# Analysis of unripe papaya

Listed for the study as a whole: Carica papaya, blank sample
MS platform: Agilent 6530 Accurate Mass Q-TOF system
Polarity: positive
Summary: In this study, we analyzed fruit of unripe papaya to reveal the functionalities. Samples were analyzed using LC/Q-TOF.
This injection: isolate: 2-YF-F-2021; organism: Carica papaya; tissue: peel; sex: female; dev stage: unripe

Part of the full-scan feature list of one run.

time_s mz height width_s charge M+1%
2147 669.621 4.9e3 71 - -
2149 282.279 7.5e3 6 - -
2149 313.273 4.3e3 7 1 26
2149 331.284 1.1e4 6 1 23
2156 121.051 1.7e5 21 - -
2156 922.010 6.8e4 21 - -
2161 484.383 3.5e3 129 - -
2165 396.331 3.2e3 95 - -
2169 488.394 1.3e4 15 1 28
2174 369.427 3.7e3 32 - -
2178 368.424 1.3e4 32 - -
2178 121.051 1.6e5 22 1 7
2178 922.010 6.1e4 22 1 21
2187 638.607 3.2e3 83 - -
2197 496.420 3.9e3 7 - -
2201 121.051 1.6e5 21 1 6
2201 922.010 5.8e4 21 1 19
2202 226.179 5.8e3 7 1 20
2202 228.195 3.3e3 8 - -
2202 452.393 4.7e3 7 - -
2204 377.229 3.7e3 6 1 24
2206 408.363 5.5e3 6 1 27
2209 364.341 4.0e3 8 - -
2217 417.336 8.1e3 7 - -
2217 435.346 5.4e3 7 1 40
2220 228.195 6.2e3 9 - -
2221 244.190 3.9e3 8 - -
2221 226.179 4.6e3 7 - -
2223 121.051 1.6e5 22 1 7
2223 922.010 5.7e4 22 1 22
2231 923.012 1.1e4 21 - -
2245 922.010 5.7e4 21 - -
2245 121.051 1.6e5 21 1 7
2251 923.012 1.2e4 22 - -
2265 121.051 1.6e5 22 - -
2265 922.010 5.9e4 22 - -
2267 122.053 1.2e4 21 - -
2289 922.010 6.2e4 22 1 20
2297 359.314 3.9e3 7 1 29
2303 923.012 1.1e4 21 - -
2311 121.051 1.6e5 22 1 8
2311 922.010 5.7e4 22 - -
2332 922.010 6.1e4 21 1 22
2333 121.051 1.7e5 21 1 7
2335 922.010 5.8e4 21 - -
2354 923.012 1.1e4 21 - -
2355 121.051 1.6e5 21 - -
2376 922.010 6.3e4 22 1 19
2377 121.051 1.7e5 22 1 7
2399 121.051 1.9e5 21 1 6
2399 922.010 6.3e4 21 1 20
2417 922.010 5.8e4 21 - -
2420 923.012 1.1e4 21 - -
2421 121.051 1.6e5 21 1 7
2428 149.023 8.1e3 9 - -
2429 391.284 4.7e4 9 - -
2430 392.287 1.3e4 9 - -
2433 122.053 1.1e4 21 - -
2442 923.012 1.2e4 21 - -
2443 121.051 1.7e5 21 - -
2443 922.010 6.1e4 21 - -
2444 427.377 2.5e4 15 - -
2444 444.403 9.2e3 15 - -
2446 445.407 3.3e3 14 - -
2447 428.381 7.2e3 16 - -
2447 449.359 5.0e3 16 - -
2462 130.159 1.5e4 12 - -
2464 922.010 5.8e4 21 - -
2465 121.051 1.6e5 21 1 8
2465 923.012 1.1e4 21 - -
2477 230.247 1.5e4 12 1 19
2480 304.299 9.2e3 12 - -
2482 338.341 3.8e3 14 - -
2485 312.362 3.5e3 22 - -
2487 922.010 6.4e4 21 1 20
2495 340.392 3.8e3 13 1 26
2495 326.377 4.4e3 10 - -
2496 284.331 1.5e4 7 - -
2497 261.109 5.6e3 39 - -
2509 121.051 1.6e5 21 - -
2509 922.010 7.1e4 21 - -
2510 101.071 1.4e4 59 - -
2515 122.053 8.7e3 21 - -
2521 59.061 4.1e3 46 - -
2531 121.051 1.3e5 21 - -
2531 922.010 7.2e4 21 1 20
2534 121.051 9.8e4 21 - -
2537 122.053 7.2e3 21 - -
2538 223.988 6.6e3 42 - -
2539 182.962 1.1e4 43 - -
2553 922.010 6.9e4 21 1 19
2557 122.053 6.2e3 21 - -
2564 121.051 8.3e4 21 - -
2574 113.949 3.5e3 21 - -
2575 70.992 4.2e3 12 - -
2575 922.010 6.4e4 21 1 21
2576 124.964 1.6e4 27 - -
2576 184.985 1.1e4 27 - -
2576 98.962 1.6e4 28 - -
2576 126.964 9.9e3 28 - -
